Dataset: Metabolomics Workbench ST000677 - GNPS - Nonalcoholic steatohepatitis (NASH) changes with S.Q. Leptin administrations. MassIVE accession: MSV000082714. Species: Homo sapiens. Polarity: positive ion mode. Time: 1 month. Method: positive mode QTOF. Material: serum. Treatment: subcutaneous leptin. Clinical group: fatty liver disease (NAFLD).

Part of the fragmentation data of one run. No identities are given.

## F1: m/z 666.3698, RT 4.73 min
>50% | 666.3690 / 621.3115
10-50% | 565.2474 / 509.1862
<10% | 453.1223 / 433.1522 / 335.1768

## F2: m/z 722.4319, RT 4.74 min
>50% | 722.4243 / 621.3109
10-50% | 102.1280
<10% | 565.2495 / 509.1854

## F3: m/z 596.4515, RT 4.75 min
>50% | 596.4584 / 417.3744
10-50% | 561.4738 / 151.0742
<10% | 579.5007 / 579.4747 / 579.4202 / 561.4940 / 543.4325 / 543.3996 / 525.4481 / 399.3933 / 398.3745 / 180.0856

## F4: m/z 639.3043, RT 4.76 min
>50% | 622.3148
10-50% | 621.3115 / 566.2515 / 565.2494 / 510.1895 / 509.1858
<10% | 454.1277 / 453.1240 / 336.1820 / 335.1782 / 280.1188 / 279.1154 / 272.2099 / 271.2065

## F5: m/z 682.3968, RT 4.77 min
>50% | 622.3145
10-50% | 621.3122 / 566.2532 / 510.1906 / 509.1880
<10% | 565.2507 / 454.1286 / 453.1233 / 336.1823 / 335.1789 / 280.1188 / 279.1147 / 272.2105 / 223.0524

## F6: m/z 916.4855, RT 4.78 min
>50% | 621.3105
10-50% | 638.3357 / 565.2493
<10% | 916.4912 / 509.1854

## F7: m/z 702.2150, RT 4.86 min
>50% | 702.2184
10-50% | 644.2949 / 643.2949 / 445.1183 / 429.0892 / 371.1010 / 355.0688 / 341.0184
<10% | 667.1797 / 519.1418 / 297.0822 / 281.0532 / 266.9980 / 223.0627

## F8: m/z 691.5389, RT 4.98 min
>50% | 413.2667
10-50% | 691.5397 / 301.1390
<10% | 184.0722

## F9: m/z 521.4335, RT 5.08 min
>50% | 521.4316
10-50% | 59.0627
<10% | 519.7596 / 504.4409 / 504.4239 / 504.2945 / 503.4686 / 503.4413 / 503.3848 / 184.0812 / 128.9508 / 102.1287 / 89.1147 / 88.1120

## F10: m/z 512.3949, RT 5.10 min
>50% | 512.3973 / 435.3430
10-50% | 495.3677 / 449.3600 / 421.3597 / 417.3344 / 407.3576 / 391.3572 / 389.3419 / 379.3573 / 375.3418
<10% | 431.3454 / 407.3426 / 125.0615

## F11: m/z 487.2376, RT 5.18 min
>50% | 487.2400 / 417.1606
<10% | 361.0985 / 305.0366 / 287.0240 / 229.0023 / 210.9918 / 209.0816 / 165.0298 / 147.1138 / 147.0194

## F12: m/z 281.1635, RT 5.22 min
>50% | 151.0281 / 150.0266 / 149.0226
10-50% | 281.1658 / 207.0897
<10% | 206.0901 / 205.0846 / 123.0315 / 122.0304 / 121.0280

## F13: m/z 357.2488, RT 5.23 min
>50% | 357.2520 / 340.3580
10-50% | 348.2426 / 338.9606 / 236.2374 / 162.9472
<10% | 348.2646 / 341.0230 / 340.3360 / 340.2520 / 256.9683 / 222.0198 / 209.0785 / 136.9322

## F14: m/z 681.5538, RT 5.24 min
>50% | 681.5504
10-50% | 622.4791 / 621.3136 / 498.4899
<10% | 664.4890 / 621.4203 / 608.4028 / 565.2531 / 509.1819 / 492.4839 / 474.4604 / 468.4708 / 279.1167 / 59.0618

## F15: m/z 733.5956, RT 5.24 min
>50% | 675.5468
10-50% | 733.5886 / 184.0728

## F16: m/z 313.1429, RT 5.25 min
>50% | 149.0227 / 91.0537
10-50% | 313.1435 / 239.0661 / 205.0883
<10% | 271.1687 / 212.1245 / 212.1020 / 121.0310 / 65.0380 / 59.0613

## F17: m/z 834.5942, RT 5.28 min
>50% | 834.5992
10-50% | 816.5856 / 492.4799
<10% | 776.5532 / 776.4766 / 775.5095 / 774.5478 / 774.4866 / 697.5142 / 672.5704 / 638.4375 / 510.4758 / 474.4826 / 236.2345

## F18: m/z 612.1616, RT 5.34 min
>50% | 612.1620 / 355.0672 / 297.0814 / 281.0510
10-50% | 595.1405 / 371.1016 / 223.0628 / 207.0330
<10% | 487.0573 / 373.0876 / 357.0699 / 299.0695 / 299.0515 / 267.0008

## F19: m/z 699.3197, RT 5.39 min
>50% | 654.4413 / 639.1678
10-50% | 657.2031 / 640.4810 / 640.4528 / 639.4843 / 595.1692 / 516.4773 / 515.4520 / 184.0736 / 119.0862
<10% | 519.3759 / 385.2976 / 120.0872

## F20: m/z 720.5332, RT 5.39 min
>50% | 720.5379
<10% | 718.2416 / 691.0187 / 690.9965 / 680.4431 / 621.3445 / 618.1766 / 616.1818 / 518.4901 / 500.5082 / 500.4793 / 461.7986 / 415.1918 / 184.0733

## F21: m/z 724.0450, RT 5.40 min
>50% | 664.4680 / 540.4753
10-50% | 724.0421 / 665.4714 / 541.4785
<10% | 722.2388 / 500.4819 / 146.9804

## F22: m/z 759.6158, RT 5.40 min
>50% | 701.5610
10-50% | 184.0726

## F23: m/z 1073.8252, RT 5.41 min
>50% | 1073.8160 / 723.5415
10-50% | 664.4685
<10% | 724.5655 / 724.5375 / 540.4643

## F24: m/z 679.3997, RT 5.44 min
>50% | 184.0731
10-50% | 621.3423 / 619.1849 / 185.0768 / 59.0621
<10% | 186.0778

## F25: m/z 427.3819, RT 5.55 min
>50% | 427.3802 / 185.1167
10-50% | 410.4023 / 315.2489 / 139.1105 / 121.0996
<10% | 410.3578 / 383.1835 / 297.2444 / 269.2098 / 262.9716 / 71.0868 / 69.0698 / 57.0738

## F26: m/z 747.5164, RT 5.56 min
>50% | 689.5612
10-50% | 184.0721
<10% | 469.3349 / 301.1401

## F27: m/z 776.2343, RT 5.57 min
>50% | 776.2345
10-50% | 741.1968 / 503.1065 / 445.1216 / 429.0879 / 371.1020 / 355.0712 / 341.0186 / 184.0728
<10% | 593.4462 / 519.1333 / 297.0824 / 281.0520 / 223.0649

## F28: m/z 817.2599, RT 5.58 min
>50% | 817.2623
10-50% | 800.5135 / 219.1746
<10% | 759.5869 / 759.5575 / 758.5908 / 758.4563 / 758.4318 / 749.5684 / 744.4470 / 711.5330 / 632.3253 / 179.1061 / 59.0623

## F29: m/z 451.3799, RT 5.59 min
>50% | 451.3758
10-50% | 409.3294 / 391.3188 / 165.0897
<10% | 373.3108 / 321.2435 / 307.2269 / 293.2107 / 279.1944 / 265.1816 / 215.1428 / 191.1074 / 177.0913 / 151.0734

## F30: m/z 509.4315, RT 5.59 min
>50% | 509.4296
10-50% | 409.3347 / 59.0621
<10% | 451.3791 / 451.3537 / 449.4758 / 391.3224 / 293.2073 / 219.1398 / 177.0927 / 151.0782 / 119.0869 / 119.0269

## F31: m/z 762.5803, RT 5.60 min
>50% | 762.5886 / 704.5243
10-50% | 184.0719
<10% | 745.5601 / 704.6270 / 689.5681 / 621.4844 / 311.3127 / 310.3059

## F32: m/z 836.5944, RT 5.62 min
>50% | 836.5970 / 778.5401
10-50% | 429.3723
<10% | 184.0710 / 165.0916

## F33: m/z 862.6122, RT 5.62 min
>50% | 804.5532
10-50% | 862.6071
<10% | 775.5684 / 184.0736

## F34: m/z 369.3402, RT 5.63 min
>50% | 369.3409
10-50% | 324.3281 / 267.2686 / 266.9778 / 85.0658
<10% | 301.1352 / 285.2729 / 267.2897 / 164.9562 / 109.1001 / 85.0996 / 81.0767 / 59.0652 / 57.0744

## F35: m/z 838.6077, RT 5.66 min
>50% | 780.5554
10-50% | 838.6118
<10% | 753.5252 / 578.5227 / 184.0725

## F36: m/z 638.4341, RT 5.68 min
>50% | 638.4333 / 621.3110
10-50% | 565.2517 / 509.1876 / 88.1126
<10% | 453.1207 / 335.1761 / 271.2023 / 223.0482

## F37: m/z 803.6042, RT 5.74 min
>50% | 220.1774 / 219.1741
10-50% | 786.5340 / 744.4628 / 620.4720 / 413.2649 / 221.1810
<10% | 743.4626 / 730.5379 / 730.4714 / 619.4639 / 598.4921 / 184.0729

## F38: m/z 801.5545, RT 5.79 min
>50% | 801.5596 / 219.1745
10-50% | 784.5291
<10% | 728.4661 / 184.0728

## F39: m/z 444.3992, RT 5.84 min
>50% | 427.3783 / 185.1173
10-50% | 444.4030 / 315.2529 / 297.2448
<10% | 426.3815 / 409.3862 / 203.1292 / 151.0751 / 139.1118 / 121.0997

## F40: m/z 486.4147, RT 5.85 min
>50% | 469.3914
10-50% | 353.3020 / 253.2896 / 199.0984
<10% | 469.4315 / 183.2128 / 169.1909 / 155.1848 / 141.1662 / 113.1322 / 101.0206 / 85.1024 / 71.0921 / 57.0730

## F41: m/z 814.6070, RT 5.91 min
>50% | 756.5549
10-50% | 814.6082 / 184.0731

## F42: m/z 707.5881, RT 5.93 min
>50% | 707.5885
10-50% | 186.0772 / 184.0723
<10% | 705.3219 / 188.0793 / 187.0802 / 185.0758

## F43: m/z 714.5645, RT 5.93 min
>50% | 703.5742
10-50% | 666.4883 / 573.4877 / 542.4902 / 184.0724
<10% | 704.5854 / 704.5565

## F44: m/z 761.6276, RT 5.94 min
>50% | 703.5756
10-50% | 761.6199 / 184.0729

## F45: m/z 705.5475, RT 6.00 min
>50% | 184.0732
10-50% | 186.0776 / 185.0763
<10% | 703.3344 / 687.5698 / 124.9996

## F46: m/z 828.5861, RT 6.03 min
>50% | 769.4798 / 645.4868
<10% | 825.9124 / 770.5624 / 623.5048 / 146.9817

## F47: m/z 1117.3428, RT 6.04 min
>50% | 1117.3358 / 725.5551
10-50% | 804.5533 / 727.5638 / 726.5605
<10% | 806.5607 / 805.5554 / 802.5294 / 752.5640 / 751.5767 / 728.5239 / 667.4873 / 666.4843 / 542.4913

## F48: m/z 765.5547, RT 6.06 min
>50% | 707.5415 / 624.5094
10-50% | 752.5783 / 751.5743 / 726.5643 / 725.5524 / 184.0738
<10% | 746.4766 / 745.4730 / 706.5355 / 667.4897 / 666.4839 / 623.5037 / 580.5433

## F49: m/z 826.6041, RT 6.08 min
>50% | 826.5972 / 768.5540
10-50% | 184.0731
<10% | 782.5655 / 767.4682 / 643.4752

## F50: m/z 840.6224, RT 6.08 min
>50% | 782.5717
10-50% | 840.6221 / 184.0743

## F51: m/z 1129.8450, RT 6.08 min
>50% | 1129.8401 / 751.5740
10-50% | 752.5756 / 726.5632 / 725.5580
<10% | 805.5553 / 804.5536 / 804.5110 / 779.5389 / 778.5363 / 766.5472 / 693.4880 / 692.5014 / 666.4850

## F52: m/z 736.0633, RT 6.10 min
>50% | 736.0616
10-50% | 730.5967 / 706.5264 / 676.5405
<10% | 705.5861 / 676.5838 / 618.2028 / 552.5601 / 552.5287 / 546.5267 / 546.5169 / 522.5192 / 503.4993 / 184.0782

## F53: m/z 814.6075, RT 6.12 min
>50% | 756.5545
10-50% | 814.6045 / 184.0731

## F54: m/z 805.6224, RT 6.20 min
>50% | 805.6171
10-50% | 184.0732
<10% | 803.0629 / 787.5926 / 783.5803 / 782.5764 / 769.4838 / 746.4824 / 745.4861 / 622.4896 / 621.4781

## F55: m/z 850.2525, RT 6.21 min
>50% | 850.2534
10-50% | 445.1216 / 429.0887 / 371.1005 / 355.0704
<10% | 815.2415 / 815.2053 / 732.5637 / 503.1028 / 341.0160 / 281.0488 / 267.0007 / 223.0678 / 184.0706

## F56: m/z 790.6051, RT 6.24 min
>50% | 732.5550
10-50% | 184.0734
<10% | 649.5181

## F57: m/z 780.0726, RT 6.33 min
>50% | 759.5726 / 758.5707
10-50% | 760.5752 / 721.4791 / 597.4886 / 184.0725
<10% | 575.5048 / 185.0764 / 146.9809

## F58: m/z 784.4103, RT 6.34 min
>50% | 184.0726
10-50% | 186.0770 / 185.0755
<10% | 782.0745 / 124.9996

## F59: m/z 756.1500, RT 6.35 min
>50% | 184.0729
<10% | 754.1370 / 124.9991

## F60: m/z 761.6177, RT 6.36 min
>50% | 185.0760 / 184.0729
10-50% | 186.0773
<10% | 759.1459 / 187.0801 / 124.9993

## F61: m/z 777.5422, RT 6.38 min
>50% | 777.5427
10-50% | 502.3289
<10% | 775.0630 / 759.5637 / 758.5569 / 737.4358 / 664.2551 / 649.4282 / 637.4234 / 605.2001 / 576.5198 / 575.5007 / 478.3280 / 184.0687

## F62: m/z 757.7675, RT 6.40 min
>50% | 184.0731
<10% | 756.1536 / 124.9999

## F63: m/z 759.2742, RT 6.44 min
>50% | 184.0731
10-50% | 185.0757
<10% | 757.1534 / 496.3402 / 125.0001 / 86.0976

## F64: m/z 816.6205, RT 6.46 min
>50% | 758.5702
10-50% | 184.0728

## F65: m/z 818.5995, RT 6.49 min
>50% | 818.6018
10-50% | 760.5740 / 184.0726
<10% | 810.5903 / 809.5934 / 806.5708 / 784.5750 / 759.5691 / 759.5217 / 677.5366 / 635.5079 / 607.5052 / 185.0751

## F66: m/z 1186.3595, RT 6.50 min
>50% | 1186.3457 / 806.5630
10-50% | 830.5775 / 830.5457 / 808.5858 / 807.5735 / 804.5530 / 784.5864 / 780.5763 / 780.5441 / 758.5709 / 184.0721
<10% | 782.5747 / 781.5426

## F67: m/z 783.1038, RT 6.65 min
>50% | 184.0732
<10% | 781.5662 / 780.5470 / 758.5733 / 185.0756 / 124.9994

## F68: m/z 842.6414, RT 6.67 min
>50% | 784.5859
10-50% | 842.6369 / 184.0728

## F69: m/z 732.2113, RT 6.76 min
>50% | 184.0731
<10% | 714.5941 / 713.5853 / 590.5167 / 185.0770 / 124.9988

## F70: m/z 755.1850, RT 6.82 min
>50% | 696.5397 / 614.5280 / 613.5172 / 572.5494 / 184.0724
10-50% | 737.5800 / 696.5002 / 674.2313 / 613.5500 / 363.2704 / 328.2965

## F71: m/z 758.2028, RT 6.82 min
>50% | 184.0734
<10% | 185.0760 / 124.9996

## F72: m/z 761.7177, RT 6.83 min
>50% | 184.0726
10-50% | 759.1647 / 185.0749 / 124.9999
<10% | 578.5221 / 505.3481 / 497.3443 / 496.3402 / 184.9611 / 184.8571 / 86.0975

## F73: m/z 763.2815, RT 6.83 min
>50% | 184.0736
10-50% | 186.0777 / 185.0763
<10% | 761.1722 / 124.9995

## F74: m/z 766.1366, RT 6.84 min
>50% | 184.0726
10-50% | 625.5187 / 580.5374
<10% | 707.5198 / 707.4893 / 581.5343 / 577.5275 / 186.0790 / 185.0755

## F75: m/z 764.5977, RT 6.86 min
>50% | 764.5971
10-50% | 579.5359 / 184.0730
<10% | 762.1569 / 623.5093 / 187.0804 / 186.0774 / 185.0754

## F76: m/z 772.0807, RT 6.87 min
>50% | 761.5904 / 760.5801 / 184.0731
10-50% | 772.0788 / 723.4995 / 185.0763
<10% | 762.5980 / 724.4965 / 600.5047 / 599.5046 / 577.5192 / 504.3463 / 186.0806 / 124.9989

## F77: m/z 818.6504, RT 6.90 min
>50% | 760.5862
10-50% | 184.0729
<10% | 810.6022

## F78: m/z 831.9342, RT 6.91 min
>50% | 811.6041 / 810.6006 / 773.5123 / 649.5167
10-50% | 772.5779 / 184.0727
<10% | 812.6134 / 812.5882 / 786.5914 / 772.5403 / 648.5765 / 627.5411 / 185.0761 / 146.9823

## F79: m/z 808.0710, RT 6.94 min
>50% | 787.6111 / 786.6016 / 184.0730
10-50% | 788.6039 / 749.5039 / 625.5232
<10% | 808.0796 / 805.9953 / 805.6053 / 783.5715 / 782.5880 / 603.5191 / 185.0730 / 146.9785

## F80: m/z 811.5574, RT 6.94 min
>50% | 184.0726
10-50% | 809.0197 / 185.0750
<10% | 527.3315 / 525.3751 / 524.3723 / 184.9615 / 184.8568 / 125.0001 / 86.0976

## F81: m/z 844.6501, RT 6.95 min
>50% | 786.6030
10-50% | 844.6395 / 184.0732

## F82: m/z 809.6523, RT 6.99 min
>50% | 184.0736
10-50% | 786.5988 / 750.5146 / 626.5218
<10% | 807.0698 / 791.6420 / 749.5042 / 625.5187 / 604.5397 / 146.9818

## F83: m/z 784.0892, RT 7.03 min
>50% | 184.0735
<10% | 185.0767 / 124.9997

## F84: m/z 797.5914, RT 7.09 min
>50% | 786.6012 / 184.0730
10-50% | 656.5621
<10% | 795.0901 / 787.6011 / 749.5080 / 625.5173 / 185.0759

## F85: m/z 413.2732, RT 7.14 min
>50% | 320.2008 / 319.1934
10-50% | 323.2349 / 301.1415
<10% | 321.2151 / 319.2279

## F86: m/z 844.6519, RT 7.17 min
>50% | 786.6019
10-50% | 184.0732

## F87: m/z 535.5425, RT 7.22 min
>50% | 265.2719 / 264.2690
10-50% | 517.5224 / 283.2832 / 282.2784
<10% | 505.5127 / 270.2806 / 253.2716 / 252.2676

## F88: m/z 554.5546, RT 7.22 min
>50% | 536.5310
10-50% | 518.5225 / 266.2741 / 265.2729 / 264.2692
<10% | 535.5299 / 284.2864 / 283.2821 / 282.2800 / 253.2711 / 252.2677

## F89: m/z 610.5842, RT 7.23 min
>50% | 610.5839 / 575.4947
10-50% | 593.5019 / 339.2816 / 338.2763 / 312.2618
<10% | 593.5469 / 574.4864 / 369.3463 / 337.2718 / 314.2780 / 313.2667 / 311.2572 / 59.0636

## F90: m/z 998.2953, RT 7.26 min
>50% | 998.2930
10-50% | 429.0896 / 371.0995 / 355.0710
<10% | 981.5566 / 963.2606 / 741.1813 / 519.1400 / 519.1255 / 503.1027 / 445.1238 / 341.0235 / 281.0493 / 223.0624

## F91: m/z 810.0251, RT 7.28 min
>50% | 184.0732
10-50% | 750.5577
<10% | 807.6357 / 785.6537 / 785.5837 / 784.5776 / 626.5754 / 626.5226 / 185.0762
